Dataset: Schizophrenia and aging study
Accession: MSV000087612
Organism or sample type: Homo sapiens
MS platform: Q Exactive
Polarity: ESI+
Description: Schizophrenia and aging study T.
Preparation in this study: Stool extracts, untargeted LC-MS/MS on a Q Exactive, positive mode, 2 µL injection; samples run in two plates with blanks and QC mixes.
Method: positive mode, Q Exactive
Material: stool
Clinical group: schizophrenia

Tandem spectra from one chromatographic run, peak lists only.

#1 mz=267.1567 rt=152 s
```text
• {91.889, 4}
• {93.070, 3}
• {95.086, 2}
• {97.065, 3}
• {109.065, 5}
• {111.080, 3}
• {120.081, 3}
• {141.091, 3}
• {169.086, 3}
• {191.107, 3}
• {249.110, 2}
• {249.147, 6}
• {250.108, 3}
• {267.156, 100}
```

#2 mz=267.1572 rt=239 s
```text
• {55.957, 5}
• {91.887, 5}
• {93.070, 8}
• {101.060, 5}
• {110.906, 4}
• {119.086, 6}
• {123.080, 6}
• {170.873, 5}
• {202.954, 6}
• {209.078, 7}
• {249.185, 6}
• {250.178, 13}
• {251.199, 6}
• {267.156, 100}
```

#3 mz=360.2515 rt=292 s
```text
• {71.086, 3}
• {81.070, 3}
• {95.085, 2}
• {97.065, 3}
• {109.065, 3}
• {109.101, 3}
• {125.096, 2}
• {147.117, 2}
• {155.106, 3}
• {163.075, 2}
• {171.101, 3}
• {297.243, 2}
• {343.211, 2}
• {360.251, 100}
```

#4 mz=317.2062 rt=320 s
```text
• {71.086, 5}
• {81.070, 4}
• {90.977, 6}
• {95.086, 6}
• {99.044, 5}
• {109.101, 5}
• {119.085, 4}
• {123.081, 3}
• {131.086, 3}
• {149.059, 5}
• {150.063, 4}
• {221.920, 3}
• {282.012, 3}
• {317.206, 100}
```

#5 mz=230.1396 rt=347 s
```text
• {56.070, 3}
• {56.071, 3}
• {59.061, 4}
• {80.948, 4}
• {91.889, 5}
• {141.951, 3}
• {148.087, 6}
• {149.133, 5}
• {165.963, 5}
• {183.797, 4}
• {189.114, 6}
• {195.138, 5}
• {212.165, 11}
• {230.140, 100}
```

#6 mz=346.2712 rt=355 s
```text
• {91.888, 1}
• {95.085, 1}
• {346.271, 100}
```

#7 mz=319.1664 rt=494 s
```text
• {90.977, 2}
• {144.099, 1}
• {182.895, 2}
• {184.889, 41}
• {213.113, 2}
• {233.115, 1}
• {252.876, 4}
• {278.140, 2}
• {279.120, 2}
• {319.166, 100}
```

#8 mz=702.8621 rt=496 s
```text
• {90.977, 42}
• {158.964, 47}
• {226.951, 100}
• {294.938, 4}
• {362.926, 13}
• {430.914, 3}
```

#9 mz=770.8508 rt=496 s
```text
• {90.977, 46}
• {91.889, 8}
• {158.964, 53}
• {226.951, 100}
• {227.955, 3}
• {362.926, 10}
• {430.915, 3}
```

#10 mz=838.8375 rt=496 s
```text
• {59.049, 4}
• {90.977, 43}
• {158.964, 41}
• {225.799, 4}
• {226.951, 100}
• {324.965, 3}
• {344.740, 3}
• {362.926, 8}
• {430.912, 7}
• {525.743, 4}
• {540.704, 3}
• {644.215, 4}
• {763.128, 3}
• {808.092, 4}
```

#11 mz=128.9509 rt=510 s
```text
• {77.999, 15}
• {86.006, 7}
• {87.004, 100}
• {88.953, 4}
• {96.009, 8}
• {111.968, 4}
• {113.964, 62}
```
